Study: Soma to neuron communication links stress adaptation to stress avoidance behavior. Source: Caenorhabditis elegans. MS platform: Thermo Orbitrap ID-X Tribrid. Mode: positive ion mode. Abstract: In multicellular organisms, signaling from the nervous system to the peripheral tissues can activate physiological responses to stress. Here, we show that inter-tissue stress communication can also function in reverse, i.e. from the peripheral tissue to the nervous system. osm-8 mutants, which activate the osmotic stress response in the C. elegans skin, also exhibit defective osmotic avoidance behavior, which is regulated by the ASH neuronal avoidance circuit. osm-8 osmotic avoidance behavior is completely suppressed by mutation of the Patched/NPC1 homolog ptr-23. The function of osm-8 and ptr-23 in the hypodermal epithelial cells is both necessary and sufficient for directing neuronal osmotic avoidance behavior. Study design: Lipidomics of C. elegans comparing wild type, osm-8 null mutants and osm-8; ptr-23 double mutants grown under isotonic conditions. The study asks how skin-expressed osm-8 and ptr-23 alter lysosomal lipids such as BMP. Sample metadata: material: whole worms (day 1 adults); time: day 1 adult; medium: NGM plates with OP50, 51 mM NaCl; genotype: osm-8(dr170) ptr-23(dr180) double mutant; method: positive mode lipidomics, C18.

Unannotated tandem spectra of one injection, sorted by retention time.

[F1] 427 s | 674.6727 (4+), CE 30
strong (>30%): 202.1082 216.1227 391.7437 674.6812 800.5031
medium (5-30%): 284.1856 284.6827 285.1822 298.2022 392.2445 485.2868 699.4004 800.8326 917.0584

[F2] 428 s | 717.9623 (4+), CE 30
strong (>30%): 202.1083 216.1230 284.1874 285.1827 325.7217 426.2707 476.3167 663.6805 664.1901 717.9617 868.5450
medium (5-30%): 375.7641 476.8145 568.0412

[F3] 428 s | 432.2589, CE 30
strong (>30%): 88.1120
medium (5-30%): 111.1153 211.0868 293.0489

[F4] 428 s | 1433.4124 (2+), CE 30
strong (>30%): 1433.4208
medium (5-30%): 202.1075 216.1231 285.1826 298.2006 367.2614 385.2677 499.3003 782.4836 1326.3799 1326.8402 2285.3958
weak (<5%): 659.4518 1225.8232

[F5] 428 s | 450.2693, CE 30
strong (>30%): 59.0603 81.0700 88.1118 123.1173 202.1074 331.7143

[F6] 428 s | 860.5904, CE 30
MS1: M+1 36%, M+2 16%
strong (>30%): 184.0732
weak (<5%): 151.0424 309.0581 677.5160

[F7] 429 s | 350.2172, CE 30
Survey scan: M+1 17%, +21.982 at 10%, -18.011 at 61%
strong (>30%): 52.8123 75.9531 86.3259 137.4294 281.9971

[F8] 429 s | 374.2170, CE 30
strong (>30%): 82.3022 88.1120 153.3700 229.6159

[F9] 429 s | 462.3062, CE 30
strong (>30%): 63.0157 77.9868 88.1119 101.9984 126.0164

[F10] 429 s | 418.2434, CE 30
strong (>30%): 57.5442 88.1118 358.5282

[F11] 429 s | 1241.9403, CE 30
strong (>30%): 165.6521 184.0744 227.4352 535.3190 750.0317

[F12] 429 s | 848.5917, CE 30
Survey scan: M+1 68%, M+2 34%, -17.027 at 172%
strong (>30%): 184.0731
medium (5-30%): 665.4946
weak (<5%): 163.1619 790.5362

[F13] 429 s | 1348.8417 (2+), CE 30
strong (>30%): 216.1228 1348.8451
medium (5-30%): 202.1071 284.1864 285.1810 298.2010 485.2872 499.2995 581.3802 674.9244 782.4842 1241.7854 1833.1157 2399.4607

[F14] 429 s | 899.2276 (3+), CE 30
strong (>30%): 202.1076 216.1229 899.2311
medium (5-30%): 284.1856 285.1819 298.2007 426.2742 485.2862 499.3047 533.3339 674.9238 828.5282 1200.2429 1265.7664

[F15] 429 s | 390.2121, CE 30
strong (>30%): 149.0230
medium (5-30%): 68.0988 78.0892 88.1118 99.0446 123.0792 149.1437 167.0349

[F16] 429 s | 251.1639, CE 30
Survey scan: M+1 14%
strong (>30%): 62.1344 76.6145 84.1193 97.9568 179.3082 189.6747

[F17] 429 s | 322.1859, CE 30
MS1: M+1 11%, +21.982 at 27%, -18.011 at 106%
strong (>30%): 51.3004 59.3059 63.6588 111.0803 318.8384

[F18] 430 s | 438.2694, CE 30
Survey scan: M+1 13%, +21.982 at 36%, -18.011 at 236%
strong (>30%): 113.9461 133.0862 176.1232 239.1498

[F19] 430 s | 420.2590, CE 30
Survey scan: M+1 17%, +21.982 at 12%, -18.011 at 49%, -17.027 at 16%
strong (>30%): 65.0584 176.0076 195.7626

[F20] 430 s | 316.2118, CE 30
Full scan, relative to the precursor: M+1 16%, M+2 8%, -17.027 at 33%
strong (>30%): 52.2884 57.2908 77.8159 77.8789 88.1115 107.5204 316.2141

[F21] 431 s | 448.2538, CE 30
strong (>30%): 88.1118
medium (5-30%): 61.7565 67.4700 77.9168 99.0447 114.6786

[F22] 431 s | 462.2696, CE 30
strong (>30%): 88.1118 102.1273 107.8655 150.1813 187.9602

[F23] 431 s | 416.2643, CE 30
strong (>30%): 88.1121 102.1271 119.0855 159.8119

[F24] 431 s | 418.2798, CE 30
strong (>30%): 59.0464 88.1119 117.9794 127.0578 226.0238 240.0617 315.0868

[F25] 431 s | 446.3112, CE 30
strong (>30%): 50.0295 53.9794 59.0603 88.1121

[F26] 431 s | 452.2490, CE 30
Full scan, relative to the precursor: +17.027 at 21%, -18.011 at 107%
strong (>30%): 75.9349 88.1124 89.0593 162.1900

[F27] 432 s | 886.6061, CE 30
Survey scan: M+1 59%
strong (>30%): 184.0731
weak (<5%): 828.5506

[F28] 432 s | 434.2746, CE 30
strong (>30%): 88.1117 97.0644 113.0613 244.8762 257.9741 312.8828 343.1957 400.8646

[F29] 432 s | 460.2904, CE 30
strong (>30%): 53.0324 88.1120 99.9973 102.1278 119.0856 124.1293 159.0654 274.0585 383.3176

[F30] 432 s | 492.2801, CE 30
strong (>30%): 99.9153 102.1272 211.1423 326.9994

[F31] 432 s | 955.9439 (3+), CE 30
strong (>30%): 955.9493
medium (5-30%): 326.1409 329.2939 739.8031 761.9520 1043.3938 1138.5547

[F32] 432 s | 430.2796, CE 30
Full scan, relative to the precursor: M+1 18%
strong (>30%): 70.9549 76.0122 88.1120 106.8451 134.9371 146.1805 360.1528 415.9081

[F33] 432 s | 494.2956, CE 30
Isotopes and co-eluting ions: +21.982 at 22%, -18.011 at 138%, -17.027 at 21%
strong (>30%): 96.8948 253.0548 343.2498 398.6891

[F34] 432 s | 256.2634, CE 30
strong (>30%): 256.2625
medium (5-30%): 79.0939 91.1162 107.9003

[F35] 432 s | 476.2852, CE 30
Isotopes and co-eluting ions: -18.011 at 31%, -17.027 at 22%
strong (>30%): 59.0606 88.1122 205.8333 281.7709 464.0901

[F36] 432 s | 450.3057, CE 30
strong (>30%): 60.0674 88.1122 115.0757 180.2331 224.7444 370.8061

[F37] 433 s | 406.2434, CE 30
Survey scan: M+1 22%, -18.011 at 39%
strong (>30%): 88.1124 88.9983 97.0637 242.0982 246.2700 346.8027

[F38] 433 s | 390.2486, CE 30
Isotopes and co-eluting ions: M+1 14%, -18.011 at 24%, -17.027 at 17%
strong (>30%): 149.0234
medium (5-30%): 57.9533 79.9718 88.1117

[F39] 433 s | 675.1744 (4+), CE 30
strong (>30%): 202.1074 216.1226 285.1816 621.1426 675.1740
medium (5-30%): 485.2857 621.3947 668.4136 775.4931 800.5011 868.3337 1630.2753

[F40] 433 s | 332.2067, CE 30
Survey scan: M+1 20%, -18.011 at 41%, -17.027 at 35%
strong (>30%): 51.1721 76.1874 76.5881 76.7670 81.8159 95.2674 126.8542 141.7563 149.8203 284.9609 325.5024

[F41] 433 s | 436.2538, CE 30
strong (>30%): 86.9058 98.8578 99.0441 128.9534 149.0233 167.0338

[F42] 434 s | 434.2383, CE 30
strong (>30%): 55.7973 97.5741 136.8133 178.7560 214.6478 259.6529 341.1779

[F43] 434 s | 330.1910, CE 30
strong (>30%): 88.1119 95.9411 277.1163 293.8836

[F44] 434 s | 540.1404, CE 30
strong (>30%): 76.1101 89.0594 123.1171 133.0860 183.0404 202.1082 225.9837 327.2001

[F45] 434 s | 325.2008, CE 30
strong (>30%): 123.0808 193.0040 231.3042

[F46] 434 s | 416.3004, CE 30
strong (>30%): 100.9138 220.9359 287.3507 355.8134

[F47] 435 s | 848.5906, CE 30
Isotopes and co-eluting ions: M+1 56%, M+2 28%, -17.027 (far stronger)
strong (>30%): 184.0731
medium (5-30%): 230.8042 525.3190
weak (<5%): 478.1159

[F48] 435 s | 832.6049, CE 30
strong (>30%): 184.0732
medium (5-30%): 185.0767 186.0774 187.0812
weak (<5%): 124.9998

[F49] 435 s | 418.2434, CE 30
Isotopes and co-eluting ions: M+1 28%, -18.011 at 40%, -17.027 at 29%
strong (>30%): 54.3995 55.6481 68.7420 76.6640 129.3956

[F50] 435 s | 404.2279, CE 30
strong (>30%): 56.9617 88.1125 272.9107 336.1570 337.0427

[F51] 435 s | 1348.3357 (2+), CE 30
strong (>30%): 216.1238 281.9540 298.2015 318.5272 321.9221 364.7717 579.9019 1349.8453 2084.9707

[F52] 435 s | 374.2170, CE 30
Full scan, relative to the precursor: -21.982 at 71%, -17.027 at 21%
strong (>30%): 54.8007 66.9659 72.7355 88.1119 236.0551 262.4477

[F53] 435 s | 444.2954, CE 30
strong (>30%): 88.1120 181.0694

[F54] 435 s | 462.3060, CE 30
strong (>30%): 80.3520 81.6108 90.4723 152.7338 217.3800 283.2624 294.7058 338.5803

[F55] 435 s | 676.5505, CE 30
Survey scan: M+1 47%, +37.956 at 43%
strong (>30%): 355.2623
medium (5-30%): 87.0753 148.8313 184.0734 195.9340 245.1530 356.2676

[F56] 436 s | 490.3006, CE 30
strong (>30%): 53.8015 54.9238 87.0872 88.1118 147.4293

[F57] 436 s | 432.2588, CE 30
strong (>30%): 88.1120 129.0611 165.0200 233.9599 272.2191

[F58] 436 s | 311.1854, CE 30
strong (>30%): 83.5508 145.7081 151.8096

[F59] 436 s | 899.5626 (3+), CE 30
strong (>30%): 216.1227 899.5641 982.5784
medium (5-30%): 202.1054 207.6373 268.8590 285.1846 392.4739 397.0357 533.8373 761.5034 1466.6217 2152.5703 2181.5576

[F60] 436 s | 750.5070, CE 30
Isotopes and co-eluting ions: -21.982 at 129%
strong (>30%): 81.1016 184.0737 351.4077 523.5351
medium (5-30%): 82.1067 223.1247
